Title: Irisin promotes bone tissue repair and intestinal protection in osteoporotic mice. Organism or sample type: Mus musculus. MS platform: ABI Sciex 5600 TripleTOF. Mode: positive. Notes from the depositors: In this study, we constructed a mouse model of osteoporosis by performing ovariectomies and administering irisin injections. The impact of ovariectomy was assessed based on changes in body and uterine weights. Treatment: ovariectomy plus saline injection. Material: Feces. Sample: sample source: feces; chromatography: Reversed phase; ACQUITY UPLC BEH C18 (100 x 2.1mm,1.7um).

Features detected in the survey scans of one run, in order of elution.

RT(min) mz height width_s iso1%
1.20 110.0352 3.8e6 3 -
1.20 160.1082 3.7e6 5 -
1.20 579.2399 3.6e6 3 -
1.20 195.1129 3.4e6 5 -
1.20 147.0764 3.4e6 4 -
1.20 386.1132 3.4e6 3 -
1.20 242.1025 3.3e6 5 -
1.20 271.1654 3.1e6 5 -
1.20 141.1022 3.1e6 5 -
1.20 271.1403 2.9e6 3 -
1.20 97.0288 2.3e6 10 -
1.20 297.0831 1.9e6 10 -
1.20 260.1133 1.9e6 9 -
1.20 283.1291 1.8e6 4 -
1.22 120.0657 7.9e6 4 -
1.22 215.1392 7.3e6 6 -
1.22 417.1870 5.9e6 3 -
1.22 180.1364 5.4e6 5 -
1.22 274.0689 4.6e6 3 -
1.22 267.1453 4.6e6 4 -
1.22 260.0704 3.4e6 3 -
1.22 198.0874 3.1e6 5 -
1.22 128.0278 2.9e6 3 -
1.22 258.0962 2.9e6 5 -
1.22 188.1155 2.7e6 4 -
1.22 375.1909 2.7e6 3 -
1.22 375.2243 2.1e6 3 -
1.22 379.1714 2.0e6 10 -
1.22 89.0602 1.9e6 51 -
1.22 338.1456 1.7e6 3 -
1.22 408.1983 1.6e6 3 -
1.22 286.1514 1.6e6 7 -
1.22 200.0554 1.5e6 3 -
1.23 185.1286 7.8e6 7 -
1.23 154.0497 6.5e6 4 -
1.23 245.1610 6.2e6 4 -
1.23 269.1610 6.2e6 6 -
1.23 215.1029 6.0e6 7 -
1.23 172.0605 4.6e6 6 -
1.23 385.1609 4.4e6 5 -
